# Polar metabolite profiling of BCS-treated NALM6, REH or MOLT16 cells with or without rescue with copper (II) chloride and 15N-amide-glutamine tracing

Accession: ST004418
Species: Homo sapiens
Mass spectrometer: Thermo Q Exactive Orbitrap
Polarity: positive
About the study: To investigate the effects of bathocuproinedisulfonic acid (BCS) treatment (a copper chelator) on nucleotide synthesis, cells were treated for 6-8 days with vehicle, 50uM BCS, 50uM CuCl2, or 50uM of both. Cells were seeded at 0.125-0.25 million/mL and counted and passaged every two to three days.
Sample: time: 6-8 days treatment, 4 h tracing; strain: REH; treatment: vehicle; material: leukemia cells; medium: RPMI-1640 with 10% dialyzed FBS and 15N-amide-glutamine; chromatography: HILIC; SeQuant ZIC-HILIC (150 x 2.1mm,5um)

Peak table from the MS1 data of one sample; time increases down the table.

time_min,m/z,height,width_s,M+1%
0.12,86.079,9.7e5,12,-
0.19,252.109,7.8e4,17,-
0.22,119.082,8.9e5,26,-
0.22,124.083,8.6e5,6,-
0.29,302.242,1.0e5,15,-
0.29,194.093,9.0e4,20,-
0.29,130.087,8.1e4,62,-
0.32,139.106,1.0e5,23,-
0.47,99.079,5.4e5,29,-
0.47,98.048,2.2e5,8,-
0.47,99.068,1.1e5,8,-
0.47,162.090,8.0e4,23,-
0.49,136.087,8.0e5,18,-
0.59,99.068,9.4e4,14,-
0.62,302.242,9.1e4,14,-
0.64,250.129,8.1e4,39,-
0.64,182.129,7.6e4,27,-
0.67,223.119,1.1e5,42,-
0.67,180.077,9.6e4,78,-
0.67,234.098,8.2e4,53,-
0.69,393.290,8.2e4,29,-
0.72,88.095,8.9e4,36,-
0.72,194.093,7.8e4,27,-
0.74,136.087,5.9e5,11,-
0.79,211.170,8.4e4,66,-
0.82,431.383,9.2e4,35,-
0.87,226.130,1.1e5,74,-
0.87,188.103,9.1e4,47,-
0.87,438.220,8.5e4,27,-
0.87,114.055,8.3e4,54,-
0.89,142.098,9.6e5,51,-
0.89,124.093,4.5e5,7,-
0.89,237.196,4.5e5,83,22
0.89,124.051,4.1e5,6,-
0.92,86.084,5.1e5,14,-
0.92,129.122,9.5e4,39,-
0.92,86.073,8.6e4,12,-
0.92,263.124,8.5e4,69,-
0.92,111.075,7.8e4,18,-
0.94,283.078,7.9e4,87,-
0.99,91.050,1.6e5,17,-
0.99,88.051,1.1e5,15,-
0.99,118.061,9.3e4,30,-
0.99,187.083,8.6e4,56,-
0.99,461.206,8.6e4,47,-
1.02,119.082,9.1e5,15,-
1.02,100.063,7.0e5,21,-
1.02,139.074,5.6e5,24,-
1.02,86.079,5.6e5,14,-
1.02,99.079,5.5e5,23,-
1.02,124.082,4.6e5,23,-
1.02,99.068,1.6e5,21,-
1.02,96.068,7.9e4,53,-
1.04,124.124,2.3e5,14,-
1.04,161.092,7.5e4,54,-
1.07,184.108,1.6e5,71,-
1.07,207.088,1.0e5,38,-
1.07,211.083,9.0e4,50,-
1.07,362.156,8.6e4,51,-
1.07,72.081,8.1e4,69,-
1.09,124.083,5.0e5,24,-
1.12,212.151,8.1e4,24,-
1.12,254.124,7.5e4,20,-
1.22,180.175,7.7e4,74,-
1.30,194.118,7.9e4,38,-
1.32,124.083,3.8e5,30,-
1.32,536.166,9.4e4,87,-
1.35,182.191,4.3e5,50,-
1.35,518.257,1.1e5,18,-
1.37,124.051,3.6e5,6,-
1.40,126.094,1.6e5,11,-
1.40,99.068,1.4e5,11,-
1.40,149.095,1.0e5,21,-
1.52,126.094,1.2e5,16,-
1.60,250.129,9.5e4,21,-
1.62,909.543,1.3e5,6,-
1.65,836.537,7.5e5,12,60
1.65,930.604,2.8e5,13,48
1.65,876.554,2.7e5,12,56
1.65,603.535,1.8e5,19,62
1.65,124.095,7.7e4,26,-
1.67,838.552,9.2e5,12,47
1.67,902.572,8.0e5,13,52
1.67,627.531,7.0e5,16,43
1.67,788.540,6.6e5,13,52
1.67,762.523,6.1e5,15,64
1.67,812.542,5.3e5,13,44
1.67,887.560,4.0e5,12,50
1.67,680.475,3.6e5,28,70
1.67,577.517,3.2e5,16,-
1.67,184.072,3.2e5,7,-
1.67,82.954,2.2e5,26,-
1.67,89.841,1.9e5,18,-
1.67,87.510,1.8e5,10,-
1.67,81.393,1.5e5,22,-
1.70,814.558,7.9e5,12,37
1.70,902.391,7.3e5,10,53
1.70,840.567,7.1e5,15,55
1.70,751.539,6.9e5,26,-
1.70,725.525,6.6e5,25,34
1.70,749.523,6.4e5,22,-
1.70,740.520,5.5e5,23,-
1.70,880.584,4.8e5,16,59
1.70,776.549,4.6e5,22,67
1.70,861.613,4.6e5,23,-
1.70,793.552,4.2e5,25,-
1.70,885.363,4.1e5,7,-
1.70,663.452,3.8e5,25,-
1.70,674.282,3.6e5,12,-
1.70,774.535,3.5e5,25,67
1.70,742.535,3.4e5,22,-
1.70,538.521,3.3e5,22,43
1.70,701.574,3.0e5,9,-
1.70,716.519,2.8e5,32,-
1.70,918.369,2.8e5,10,-
1.70,351.242,2.8e5,12,-
1.70,816.572,2.6e5,16,-
1.70,884.610,2.6e5,22,-
1.70,865.645,2.6e5,34,-
1.70,932.620,2.6e5,15,-
1.70,722.507,2.3e5,12,-
1.70,629.547,2.1e5,21,-
1.70,843.659,2.1e5,29,-
1.70,83.067,2.1e5,9,-
1.70,820.581,2.0e5,10,-
1.70,638.569,1.9e5,19,-
1.70,644.559,1.9e5,10,-
1.70,885.543,1.8e5,7,-
1.70,786.521,1.7e5,6,-
1.70,89.953,1.6e5,6,-
1.70,879.570,1.4e5,10,-
1.70,654.330,1.3e5,9,-
1.70,646.575,1.3e5,9,-
1.70,863.558,1.3e5,9,-
1.72,84.285,2.9e5,7,-
1.72,886.625,1.9e5,18,-
1.72,823.600,1.5e5,16,-
1.72,824.576,1.3e5,12,-
1.75,690.502,1.6e5,16,-
1.77,820.618,9.7e5,23,49
1.77,718.535,8.9e5,43,-
1.77,794.564,8.7e5,28,58
1.77,770.560,8.7e5,34,-
1.77,860.609,8.7e5,22,-
1.77,87.399,8.5e5,32,-
1.77,736.573,8.4e5,32,-
1.77,745.592,8.4e5,23,-
1.77,700.568,8.3e5,23,-
1.77,839.627,8.2e5,23,68
1.77,818.603,7.7e5,23,66
1.77,84.620,7.2e5,31,-
1.77,693.557,6.7e5,23,-
1.77,767.571,6.2e5,22,-
1.77,859.598,5.5e5,22,-
1.77,855.566,5.2e5,21,-
1.77,778.568,5.0e5,35,60
1.77,716.555,4.6e5,34,-
1.77,732.585,4.5e5,31,-
1.77,882.597,4.2e5,22,-
1.77,89.842,4.1e5,20,-
1.77,798.594,3.9e5,32,48
1.77,90.066,3.9e5,20,-
1.77,801.615,3.8e5,23,40
1.77,754.531,3.7e5,18,42
1.77,721.554,3.4e5,28,-
1.77,842.655,3.4e5,38,-
1.77,780.584,3.3e5,23,-
1.77,799.635,3.2e5,19,-
1.77,754.565,3.1e5,25,-
1.77,81.618,2.8e5,10,-
1.77,741.524,2.8e5,23,-
1.77,760.506,2.7e5,25,-
1.77,625.516,2.6e5,23,-
1.77,87.398,2.5e5,35,-
1.77,878.566,2.5e5,19,-
1.77,88.289,2.1e5,29,-
1.77,84.396,2.0e5,15,-
1.77,886.364,1.8e5,13,-
1.77,740.555,1.3e5,18,-
1.77,87.735,1.1e5,10,-
1.79,772.579,9.7e5,35,58
1.79,756.547,8.5e5,22,52
1.79,782.596,2.7e5,23,51
1.82,792.549,7.6e5,34,-
1.82,466.174,2.9e5,28,-
1.82,822.597,2.4e5,29,-
1.82,369.350,2.2e5,34,-
1.82,728.519,2.0e5,19,-
1.82,824.611,1.9e5,29,-
1.82,888.641,1.3e5,12,-
1.82,81.729,1.3e5,10,-
1.84,858.594,9.2e5,22,-
1.84,774.630,8.7e5,40,51
1.84,854.563,8.5e5,19,-
1.84,771.602,7.5e5,22,-
1.84,184.074,7.4e5,32,-
1.84,862.622,7.4e5,29,60
1.84,800.611,6.4e5,34,-
1.84,720.550,6.1e5,22,-
1.84,796.579,6.1e5,23,-
